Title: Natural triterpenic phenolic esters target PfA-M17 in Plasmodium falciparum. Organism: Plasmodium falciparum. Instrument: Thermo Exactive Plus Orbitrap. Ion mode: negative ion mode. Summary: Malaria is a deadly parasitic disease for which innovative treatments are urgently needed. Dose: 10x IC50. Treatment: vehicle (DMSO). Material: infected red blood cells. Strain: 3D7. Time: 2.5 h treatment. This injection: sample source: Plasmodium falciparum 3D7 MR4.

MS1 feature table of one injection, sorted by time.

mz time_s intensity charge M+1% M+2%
342.215 1155 5.0e5 - - -
285.253 1155 4.1e5 - - -
537.389 1156 2.8e6 1 27 -
559.373 1156 1.9e6 1 42 -
451.352 1156 1.8e6 1 31 -
329.196 1156 1.8e6 1 20 -
551.441 1156 6.6e5 - - -
270.206 1156 3.4e6 1 18 -
429.295 1156 3.2e6 1 26 -
424.305 1156 3.0e6 1 28 -
553.420 1156 2.9e6 1 31 -
625.513 1156 2.8e6 1 41 -
358.222 1156 2.5e6 1 22 -
567.399 1156 1.7e6 1 32 -
372.237 1156 1.2e6 - - -
400.232 1156 1.1e6 - - -
523.373 1156 1.0e6 - - -
496.362 1156 8.2e5 - - -
650.508 1156 6.5e5 - - -
596.378 1156 5.1e5 - - -
641.472 1156 4.1e5 - - -
522.341 1156 3.9e5 - - -
567.435 1157 2.3e6 1 30 -
563.404 1157 1.9e6 1 35 -
581.415 1157 1.8e6 1 36 -
593.415 1157 1.4e6 1 32 -
253.167 1157 1.0e6 - - -
293.222 1157 9.7e5 - - -
417.332 1157 8.1e5 - - -
368.290 1157 7.8e5 - - -
343.225 1157 6.9e5 - - -
495.342 1157 6.7e5 - - -
609.409 1157 6.7e5 - - -
322.274 1157 6.4e5 - - -
549.389 1157 5.9e5 - - -
269.186 1157 2.4e6 1 18 -
520.362 1157 2.1e6 1 33 -
567.472 1157 1.6e6 1 34 -
357.311 1157 1.3e6 - - -
442.315 1157 1.2e6 - - -
666.467 1157 1.1e6 1 44 -
603.435 1157 1.1e6 1 41 -
333.217 1157 8.5e5 - - -
456.295 1157 7.8e5 - - -
583.467 1157 7.3e5 - - -
440.300 1157 6.1e5 - - -
564.389 1157 5.5e5 - - -
497.394 1157 5.5e5 - - -
512.357 1157 4.6e5 - - -
534.389 1157 4.5e5 - - -
535.373 1157 4.4e5 - - -
581.451 1157 4.2e5 - - -
428.300 1157 4.0e5 - - -
577.431 1158 3.0e6 1 32 -
582.446 1158 3.0e6 1 35 -
583.431 1158 2.6e6 1 35 -
316.248 1158 2.4e6 1 19 -
256.227 1158 8.5e5 - - -
258.206 1158 7.1e5 - - -
403.258 1158 4.9e5 - - -
321.225 1158 3.9e5 - - -
528.352 1159 7.1e5 - - -
302.232 1159 6.4e5 - - -
438.284 1159 4.8e5 - - -
386.217 1159 4.7e5 - - -
611.425 1159 4.5e5 - - -
646.441 1159 3.9e5 - - -
483.378 1159 8.0e5 - - -
389.256 1159 7.8e5 - - -
291.170 1159 5.2e5 - - -
579.508 1159 4.8e5 - - -
322.183 1159 3.9e5 - - -
597.410 1160 2.2e6 1 37 -
411.248 1160 4.5e5 - - -
363.227 1160 2.2e6 1 21 -
357.190 1160 8.0e5 - - -
523.409 1160 6.7e5 - - -
498.389 1160 6.6e5 - - -
302.188 1160 6.3e5 - - -
337.285 1160 5.1e5 - - -
485.358 1160 4.6e5 - - -
327.228 1161 2.1e6 1 17 -
328.248 1161 1.8e6 1 20 -
425.264 1161 1.4e6 1 26 -
350.280 1161 9.2e5 - - -
388.269 1161 8.2e5 - - -
308.186 1161 7.9e5 - - -
382.222 1161 7.0e5 - - -
508.373 1161 5.9e5 - - -
351.204 1161 5.2e5 - - -
594.519 1161 4.0e5 - - -
288.217 1161 3.1e6 1 16 -
317.199 1161 1.9e6 1 18 32
525.389 1161 1.7e6 - - -
322.201 1161 1.1e6 - - -
437.337 1161 1.0e6 1 28 -
352.211 1161 1.0e6 - - -
538.420 1161 9.9e5 - - -
296.205 1161 9.7e5 - - -
318.208 1161 6.0e5 - - -
607.431 1161 5.7e5 - - -
370.277 1161 5.3e5 - - -
480.342 1161 5.1e5 - - -
369.310 1161 5.0e5 - - -
400.288 1161 5.0e5 - - -
556.430 1161 4.5e5 - - -
513.389 1161 4.3e5 - - -
257.175 1161 4.1e5 - - -
557.415 1161 3.8e5 - - -
367.222 1162 7.0e5 - - -
509.394 1162 6.8e5 - - -
373.221 1162 5.6e5 - - -
298.237 1162 5.2e5 - - -
320.199 1162 4.2e5 - - -
307.201 1162 4.2e5 - - -
524.405 1163 2.1e6 1 30 -
334.201 1163 7.6e5 - - -
395.326 1163 6.7e5 - - -
543.399 1163 6.6e5 - - -
268.154 1163 6.5e5 - - -
391.272 1163 5.8e5 - - -
336.194 1163 4.7e5 - - -
540.399 1163 4.2e5 - - -
301.204 1163 3.9e5 - - -
609.518 1163 3.7e6 1 37 -
415.316 1163 2.8e6 1 23 -
608.535 1163 2.6e6 1 37 -
325.249 1163 2.5e6 1 16 -
352.248 1163 2.1e6 1 19 -
304.192 1163 1.7e6 - - -
627.529 1163 1.2e6 - - -
367.245 1163 1.0e6 - - -
647.534 1163 9.4e5 - - -
583.503 1163 9.3e5 - - -
592.540 1163 8.2e5 - - -
432.329 1163 5.9e5 - - -
349.212 1163 5.6e5 - - -
401.300 1163 5.4e5 - - -
508.410 1163 5.0e5 - - -
573.482 1163 4.4e5 - - -
527.404 1163 3.9e5 - - -
723.561 1164 1.0e6 1 39 -
569.487 1164 9.7e5 1 36 -
624.529 1164 7.0e5 - - -
610.550 1164 6.3e5 - - -
649.488 1164 6.1e5 - - -
624.456 1164 5.5e5 - - -
682.461 1164 5.5e5 - - -
626.545 1164 5.5e5 - - -
651.529 1164 5.4e5 - - -
576.399 1164 5.3e5 - - -
537.461 1164 4.8e5 - - -
416.264 1164 4.0e5 - - -
611.534 1164 1.1e6 1 49 -
652.489 1164 1.0e6 1 34 -
607.503 1164 9.0e5 1 37 -
721.545 1164 8.5e5 - - -
362.282 1164 7.9e5 - - -
550.420 1164 7.3e5 - - -
720.514 1164 6.1e5 - - -
663.467 1164 5.9e5 - - -
692.482 1164 5.5e5 - - -
614.436 1164 5.4e5 - - -
683.493 1164 5.1e5 - - -
557.487 1164 4.9e5 - - -
656.483 1164 4.8e5 - - -
485.430 1164 4.5e5 - - -
623.498 1164 4.4e5 - - -
640.524 1164 4.0e5 - - -
684.478 1164 3.9e5 - - -
313.212 1165 3.5e6 1 18 -
386.326 1165 2.9e6 - - -
373.232 1165 2.2e6 - - -
668.483 1165 1.1e6 1 39 -
719.530 1165 9.3e5 1 39 -
694.571 1165 9.2e5 1 51 -
665.519 1165 8.8e5 - - -
579.472 1165 8.6e5 - - -
555.472 1165 8.4e5 - - -
543.222 1165 7.9e5 - - -
688.487 1165 5.8e5 - - -
269.222 1165 5.2e5 - - -
349.188 1165 5.1e5 - - -
429.276 1165 5.0e5 - - -
591.435 1165 4.9e5 - - -
664.451 1165 4.7e5 - - -
553.456 1165 4.6e5 - - -
707.492 1165 4.6e5 - - -
649.550 1165 4.6e5 - - -
739.556 1165 4.4e5 - - -
597.520 1165 4.4e5 - - -
709.509 1165 4.3e5 - - -
681.477 1165 4.0e5 - - -
408.308 1165 3.9e5 - - -
357.275 1165 3.5e6 1 22 -
356.207 1165 2.6e6 1 22 -
716.483 1165 1.6e6 1 43 -
527.477 1165 1.2e6 1 40 -
666.467 1165 9.2e5 1 31 -
553.420 1165 9.0e5 - - -
665.483 1165 8.9e5 - - -
690.503 1165 7.3e5 - - -
472.286 1165 5.9e5 - - -
566.414 1165 5.8e5 - - -
403.235 1165 5.0e5 - - -
566.451 1165 4.9e5 - - -
497.358 1165 4.8e5 - - -
330.246 1165 4.2e5 - - -
257.186 1165 3.9e5 - - -
568.431 1166 2.7e6 1 31 -
408.237 1166 2.2e6 1 27 -
593.524 1166 1.9e6 1 42 -
469.363 1166 1.7e6 1 25 -
473.283 1166 1.0e6 - - -
681.514 1166 8.1e5 1 45 -
617.414 1166 7.8e5 - - -
678.467 1166 6.9e5 - - -
330.207 1166 6.1e5 - - -
366.300 1166 5.7e5 - - -
723.525 1166 4.6e5 - - -
304.167 1166 4.6e5 - - -
635.481 1166 4.5e5 - - -
582.409 1166 4.0e5 - - -
551.404 1166 2.8e6 1 30 -
311.204 1166 1.4e6 - - -
535.409 1166 1.2e6 1 35 -
662.581 1166 6.7e5 - - -
326.263 1166 3.9e5 - - -
354.191 1166 3.9e5 - - -
320.222 1167 2.6e6 1 22 -
265.191 1167 2.1e6 1 18 -
567.399 1167 1.5e6 1 37 -
293.186 1167 1.4e6 - - -
625.513 1167 1.2e6 1 34 -
336.289 1167 6.3e5 - - -
374.215 1167 5.1e5 - - -
620.461 1167 4.3e5 - - -
707.566 1167 4.0e5 - - -
705.552 1167 3.9e5 - - -
703.535 1168 1.6e6 1 41 -
634.477 1168 1.1e6 - - -
604.467 1168 1.1e6 1 37 -
499.373 1168 8.3e5 - - -
608.498 1168 6.6e5 - - -
691.497 1168 6.2e5 - - -
666.613 1168 6.0e5 - - -
569.415 1168 5.6e5 - - -
325.201 1168 4.2e6 1 20 -
360.219 1168 2.1e6 - - -
581.415 1168 1.8e6 1 38 -
336.217 1168 1.2e6 - - -
565.420 1168 1.0e6 - - -
638.473 1168 7.8e5 - - -
431.311 1168 7.7e5 - - -
597.410 1168 5.7e5 - - -
737.542 1168 4.3e5 - - -
263.128 1168 3.9e5 - - -
290.196 1169 2.1e6 - - -
638.509 1169 1.3e6 1 39 -
263.212 1169 1.1e6 - - -
384.274 1169 9.9e5 - - -
622.440 1169 7.9e5 - - -
598.441 1169 7.6e5 1 37 -
404.225 1169 6.6e5 - - -
648.456 1169 5.2e5 - - -
332.269 1169 5.2e5 - - -
277.191 1169 4.6e5 - - -
562.420 1169 3.9e5 - - -
279.159 1169 4.1e6 1 18 -
323.233 1169 3.8e6 1 18 -
339.300 1169 3.0e6 - - -
300.236 1169 3.0e6 - - -
636.529 1169 2.8e6 1 40 -
375.277 1169 2.3e6 1 21 29
280.178 1169 2.1e6 - - -
355.222 1169 1.7e6 - - -
341.316 1169 1.4e6 - - -
592.431 1169 1.4e6 1 27 -
427.352 1169 1.3e6 1 27 -
373.261 1169 1.2e6 - - -
355.295 1169 1.0e6 - - -
354.263 1169 8.6e5 - - -
452.384 1169 8.1e5 - - -
413.337 1169 7.5e5 - - -
620.425 1169 6.8e5 - - -
283.263 1169 6.5e5 - - -
702.503 1169 6.0e5 - - -
552.399 1169 5.9e5 - - -
359.210 1169 5.8e5 - - -
636.493 1169 5.8e5 - - -
619.441 1169 5.5e5 - - -
630.446 1169 5.0e5 - - -
301.248 1169 4.9e5 - - -
594.409 1169 4.9e5 - - -
527.368 1169 4.1e5 - - -
609.456 1170 2.2e6 1 41 -
603.436 1170 8.8e5 - - -
589.384 1170 6.4e5 - - -
469.326 1170 5.4e5 - - -
606.410 1170 5.4e5 - - -
483.305 1170 4.3e5 - - -
278.175 1170 3.4e6 1 18 -
536.368 1170 2.9e6 1 31 -
590.415 1170 2.5e6 1 31 -
294.206 1170 2.5e6 1 19 21
633.446 1170 1.3e6 1 35 -
265.180 1170 1.2e6 - - -
295.238 1170 8.4e5 - - -
588.399 1170 6.5e5 - - -
258.170 1170 4.6e5 - - -
310.237 1170 4.4e5 - - -
375.258 1170 3.9e5 - - -
368.290 1170 3.8e5 - - -
316.227 1171 2.8e6 1 22 -
409.269 1171 2.2e6 1 23 -
349.248 1171 2.1e6 1 22 -
422.289 1171 1.5e6 1 32 -
615.435 1171 7.5e5 - - -
340.303 1171 7.3e5 - - -
359.226 1171 4.6e5 - - -
745.509 1171 4.1e5 - - -
370.214 1171 2.1e6 1 26 39
644.462 1171 9.3e5 - - -
332.222 1172 2.4e6 1 20 -
661.550 1172 1.6e6 1 40 -
357.227 1172 1.5e6 - - -
410.253 1172 1.4e6 1 27 -
467.347 1172 8.8e5 - - -
395.254 1172 8.6e5 - - -
561.388 1172 7.8e5 - - -
669.483 1172 5.0e5 - - -
447.132 1172 4.7e5 - - -
441.404 1173 1.4e6 1 30 -
386.209 1173 7.9e5 - - -
492.368 1173 6.4e5 - - -
433.269 1173 4.6e5 - - -
364.259 1173 4.3e5 - - -
494.394 1173 3.9e5 - - -
346.222 1174 3.2e6 1 18 -
318.227 1174 2.2e6 1 17 -
316.248 1174 2.0e6 1 17 -
322.238 1174 1.2e6 - - -
413.264 1174 9.3e5 - - -
256.227 1174 5.7e5 - - -
457.363 1174 4.6e5 - - -
315.264 1174 2.5e6 1 20 -
325.248 1174 2.1e6 1 20 -
340.248 1174 2.0e6 1 21 -
392.243 1174 1.2e6 1 31 -
347.232 1174 1.2e6 1 26 -
305.207 1174 8.9e5 - - -
343.222 1174 7.9e5 - - -
258.206 1174 6.5e5 - - -
280.227 1174 5.3e5 - - -
466.363 1174 4.6e5 - - -
465.295 1174 4.5e5 - - -
416.300 1174 3.9e5 - - -
406.259 1174 3.9e5 - - -
361.225 1175 5.6e5 - - -
281.186 1175 4.9e5 - - -
291.206 1175 4.4e5 - - -
403.235 1175 4.2e5 - - -
368.206 1175 3.9e5 - - -
341.196 1175 1.8e6 1 22 -
400.232 1175 1.5e6 1 27 -
373.221 1175 1.4e6 - - -
452.336 1175 1.3e6 - - -
306.183 1175 1.2e6 - - -
293.222 1175 6.1e5 - - -
281.175 1175 6.0e5 - - -
271.202 1175 6.0e5 - - -
497.358 1175 5.7e5 - - -
629.451 1175 5.5e5 - - -
542.477 1175 5.4e5 - - -
510.378 1175 5.4e5 - - -
294.217 1175 5.3e5 - - -
549.389 1175 5.0e5 - - -
267.207 1175 4.6e5 - - -
337.207 1175 4.3e5 - - -
570.446 1175 4.2e5 - - -
424.353 1175 3.9e5 - - -
283.201 1175 3.8e5 - - -
316.167 1176 2.1e6 1 19 36
384.238 1176 1.8e6 1 20 -
594.446 1176 1.4e6 1 33 -
440.336 1176 9.8e5 - - -
331.223 1176 8.9e5 - - -
575.404 1176 8.5e5 - - -
507.342 1176 8.3e5 - - -
464.299 1176 7.4e5 - - -
436.305 1176 6.6e5 - - -
579.471 1176 6.2e5 - - -
407.267 1176 4.7e5 - - -
619.430 1176 4.6e5 - - -
591.399 1176 4.6e5 - - -
320.199 1176 4.5e5 - - -
319.214 1176 4.0e5 - - -
579.436 1176 3.9e5 - - -
525.352 1176 3.8e5 - - -
593.415 1177 2.8e6 1 32 -
